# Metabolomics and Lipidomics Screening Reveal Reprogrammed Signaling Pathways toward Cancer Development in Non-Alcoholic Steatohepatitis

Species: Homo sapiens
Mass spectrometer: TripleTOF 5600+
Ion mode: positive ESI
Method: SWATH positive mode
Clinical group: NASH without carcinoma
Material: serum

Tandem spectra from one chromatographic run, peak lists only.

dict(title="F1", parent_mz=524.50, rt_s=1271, data=[(281.050,432),(457.364,417),(473.360,604),(475.376,835),(491.372,586),(493.386,637),(501.392,1000),(502.397,501),(503.318,910),(505.327,934),(507.355,917),(508.367,459),(509.354,729),(513.353,639),(515.368,815),(519.401,991),(520.407,504),(521.413,447)])

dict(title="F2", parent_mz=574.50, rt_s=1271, data=[(371.229,292),(517.386,261),(519.401,438),(521.421,282),(535.395,271),(537.418,355),(550.629,309),(551.371,567),(552.383,320),(553.405,273),(555.352,305),(557.369,601),(559.397,1000),(560.400,469),(561.409,495),(569.297,299),(570.455,542),(571.338,409)])

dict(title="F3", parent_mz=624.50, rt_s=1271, data=[(355.070,392),(415.254,284),(601.394,308),(603.401,389),(604.404,262),(605.426,592),(607.441,294),(609.459,317),(610.183,679),(611.187,412),(611.342,289),(612.184,339),(613.327,376),(614.487,1000),(615.481,615),(619.396,272),(619.471,445),(621.413,332)])

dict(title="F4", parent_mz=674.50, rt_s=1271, data=[(184.073,360),(650.444,453),(651.444,581),(653.436,1000),(654.436,344),(655.429,606),(657.434,589),(658.513,931),(659.397,339),(659.501,530),(661.403,567),(662.414,420),(663.433,797),(664.438,442),(665.434,436),(666.430,302),(670.451,279),(671.433,536)])

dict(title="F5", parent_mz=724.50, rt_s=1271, data=[(184.074,1000),(309.278,200),(701.428,106),(702.535,416),(703.432,69),(703.557,171),(704.455,92),(704.568,71),(705.464,71),(706.517,143),(708.489,187),(711.476,117),(713.450,123),(716.482,243),(717.471,182),(719.577,156),(720.565,129),(721.494,68)])

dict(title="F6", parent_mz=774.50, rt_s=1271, data=[(184.073,340),(185.078,65),(737.456,68),(738.456,45),(739.460,30),(756.557,55),(757.553,39),(758.571,1000),(759.573,598),(760.581,435),(761.588,191),(762.584,56),(766.570,44),(768.588,55),(769.574,35),(770.507,53),(771.514,32),(772.580,61)])

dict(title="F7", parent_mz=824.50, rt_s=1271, data=[(184.073,648),(309.275,95),(761.455,147),(804.547,360),(805.544,210),(806.566,806),(807.564,331),(808.583,1000),(809.587,505),(810.602,732),(811.605,430),(812.598,160),(814.550,90),(816.573,97),(818.588,83),(820.529,750),(821.531,420),(822.533,421)])

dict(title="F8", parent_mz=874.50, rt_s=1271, data=[(603.536,547),(796.528,1000),(850.562,511),(851.558,490),(853.532,574),(854.486,544),(855.484,428),(855.537,535),(856.552,840),(859.517,429),(859.589,523),(864.557,439),(867.553,429),(869.572,536),(870.561,894),(871.081,579),(871.557,517),(872.544,896)])

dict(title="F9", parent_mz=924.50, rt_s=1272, data=[(477.329,294),(493.396,363),(497.316,290),(499.287,300),(507.368,321),(796.523,1000),(901.545,342),(902.487,277),(903.545,593),(905.645,393),(907.494,328),(908.594,354),(909.605,267),(910.591,279),(912.546,355),(917.478,329),(921.464,306),(921.996,536)])

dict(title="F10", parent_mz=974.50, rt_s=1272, data=[(489.343,710),(503.316,636),(505.333,658),(529.319,864),(531.325,699),(541.288,894),(543.289,789),(547.319,709),(822.537,736),(955.602,821),(956.685,649),(957.535,733),(959.483,733),(962.641,882),(963.664,655),(964.716,771),(966.673,796),(967.615,1000)])

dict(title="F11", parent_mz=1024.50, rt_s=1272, data=[(529.311,672),(531.343,535),(538.368,623),(567.301,609),(796.529,890),(1001.625,737),(1004.624,574),(1004.967,614),(1006.650,1000),(1006.746,567),(1007.627,879),(1009.521,568),(1009.657,669),(1010.585,568),(1011.885,569),(1012.634,901),(1013.636,643),(1021.617,837)])

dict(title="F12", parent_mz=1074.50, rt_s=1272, data=[(569.300,394),(585.281,450),(587.302,596),(597.343,373),(599.369,508),(613.329,376),(796.527,1000),(1053.582,356),(1057.677,591),(1060.699,494),(1061.654,551),(1062.703,524),(1063.662,677),(1065.615,607),(1065.735,511),(1067.690,386),(1070.590,609),(1070.664,512)])

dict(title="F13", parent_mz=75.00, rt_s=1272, data=[(50.015,24),(51.020,35),(53.000,151),(53.036,81),(55.054,54),(56.052,29),(58.028,13),(58.067,21),(59.048,1000),(60.048,69),(60.079,23),(61.027,57),(65.036,37),(69.044,148),(70.064,55),(72.045,56),(72.080,21),(73.062,42)])

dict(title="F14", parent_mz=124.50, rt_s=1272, data=[(58.065,182),(59.048,1000),(65.036,389),(72.079,143),(73.063,297),(77.036,240),(79.051,219),(91.053,204),(92.049,124),(93.056,202),(106.063,133),(108.077,120),(109.009,135),(109.073,116),(114.089,153),(118.084,667),(121.027,296),(122.093,197)])

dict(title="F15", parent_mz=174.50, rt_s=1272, data=[(73.065,166),(79.054,147),(93.061,163),(105.070,161),(106.064,112),(135.045,135),(135.108,173),(149.024,416),(152.144,134),(156.083,158),(157.077,111),(158.097,107),(158.155,1000),(159.160,176),(163.042,120),(163.126,152),(170.099,208),(172.108,107)])

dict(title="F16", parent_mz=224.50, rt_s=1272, data=[(93.068,124),(121.028,142),(131.082,121),(133.098,213),(145.100,213),(149.022,1000),(157.101,126),(159.064,179),(163.146,148),(173.079,133),(177.128,117),(203.142,151),(204.136,141),(205.154,682),(207.159,222),(217.106,238),(219.170,205),(220.184,239)])

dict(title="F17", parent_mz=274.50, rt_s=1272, data=[(57.069,35),(67.053,14),(81.069,19),(95.084,18),(121.027,41),(121.099,12),(133.098,14),(135.115,16),(149.022,1000),(150.024,162),(201.047,23),(205.084,56),(251.198,23),(256.298,52),(261.217,13),(263.238,18),(270.278,30),(271.283,13)])

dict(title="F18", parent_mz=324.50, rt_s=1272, data=[(111.115,268),(112.895,257),(139.000,238),(147.078,347),(151.095,288),(199.166,237),(251.048,312),(277.214,299),(283.172,240),(301.136,229),(301.215,273),(304.300,426),(305.258,255),(311.258,1000),(313.102,271),(317.113,301),(319.274,360),(321.221,326)])

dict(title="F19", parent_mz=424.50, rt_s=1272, data=[(185.082,353),(359.297,439),(375.309,375),(377.308,500),(385.313,384),(387.323,895),(389.321,368),(403.323,1000),(405.337,938),(407.327,466),(413.226,422),(413.308,410),(415.268,497),(415.351,799),(417.325,849),(419.315,726),(421.338,866),(422.338,332)])

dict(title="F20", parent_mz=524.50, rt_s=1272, data=[(281.049,417),(327.202,407),(473.361,461),(475.378,700),(491.373,528),(493.387,623),(501.390,1000),(503.318,983),(505.328,884),(507.356,881),(508.355,423),(509.363,659),(513.353,649),(515.367,690),(517.388,451),(519.399,948),(520.402,548),(521.416,484)])

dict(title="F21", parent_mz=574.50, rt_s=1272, data=[(519.402,346),(537.411,295),(550.626,336),(551.369,432),(552.386,305),(553.412,354),(555.349,546),(557.369,684),(558.366,345),(559.395,1000),(560.396,450),(561.407,457),(562.413,423),(563.410,308),(567.295,304),(569.300,354),(570.454,666),(571.336,470)])

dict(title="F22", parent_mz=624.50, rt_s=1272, data=[(355.071,479),(415.253,319),(603.395,504),(604.414,328),(605.430,527),(607.355,384),(607.444,406),(609.460,524),(610.186,654),(611.189,369),(612.178,369),(613.325,425),(614.482,1000),(615.472,595),(617.381,294),(619.481,570),(620.480,292),(621.406,400)])

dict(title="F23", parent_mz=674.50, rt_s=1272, data=[(184.075,280),(429.091,193),(650.444,357),(651.451,342),(653.442,669),(654.446,327),(657.438,266),(658.510,1000),(659.408,316),(659.511,328),(661.414,263),(662.422,178),(663.432,510),(664.450,265),(665.427,278),(667.447,173),(670.485,266),(671.436,289)])

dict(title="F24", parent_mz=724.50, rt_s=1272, data=[(184.072,1000),(309.277,237),(701.430,100),(702.528,304),(703.410,109),(703.547,168),(706.526,128),(707.499,147),(708.454,140),(711.504,156),(713.444,123),(716.482,162),(716.561,102),(716.985,100),(717.481,115),(718.556,127),(719.553,266),(720.566,213)])

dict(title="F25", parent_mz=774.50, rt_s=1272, data=[(184.071,354),(185.075,65),(737.451,76),(738.452,38),(739.457,29),(756.553,51),(757.559,46),(758.565,1000),(759.570,642),(760.576,445),(761.583,172),(762.588,48),(766.568,51),(768.584,45),(769.579,39),(770.527,51),(771.496,36),(772.572,63)])

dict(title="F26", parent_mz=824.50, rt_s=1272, data=[(184.072,668),(309.275,97),(761.453,92),(800.538,107),(804.539,339),(805.539,197),(806.568,747),(807.567,426),(808.584,1000),(809.587,670),(810.597,915),(811.599,503),(812.586,177),(814.545,116),(818.552,97),(820.527,628),(821.530,362),(822.533,417)])

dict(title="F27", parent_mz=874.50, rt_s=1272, data=[(603.534,566),(796.521,604),(797.519,345),(851.577,397),(852.546,311),(854.556,490),(855.481,312),(855.547,509),(856.559,677),(857.604,259),(858.617,312),(862.512,300),(864.588,267),(866.536,406),(867.532,333),(870.511,428),(871.561,448),(872.557,1000)])

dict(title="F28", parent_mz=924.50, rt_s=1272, data=[(499.282,457),(535.345,474),(750.340,496),(796.524,836),(797.525,783),(901.555,580),(902.562,997),(903.070,544),(903.589,504),(904.555,778),(905.562,1000),(906.531,436),(906.638,456),(907.268,763),(911.575,617),(913.524,492),(919.509,567),(920.545,588)])

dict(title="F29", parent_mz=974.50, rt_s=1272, data=[(503.315,637),(515.366,790),(529.329,678),(531.320,904),(551.301,1000),(611.291,570),(796.508,905),(952.601,659),(953.596,772),(955.596,963),(958.604,691),(960.584,553),(961.634,715),(962.559,716),(964.715,551),(966.540,661),(967.583,667),(969.616,832)])

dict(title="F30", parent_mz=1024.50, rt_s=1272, data=[(545.317,865),(549.355,553),(551.313,585),(553.330,682),(555.350,557),(561.292,654),(569.303,868),(796.523,552),(1001.103,660),(1001.681,702),(1002.626,1000),(1003.679,895),(1005.640,554),(1014.707,559),(1017.624,579),(1018.661,688),(1019.678,624),(1022.680,857)])
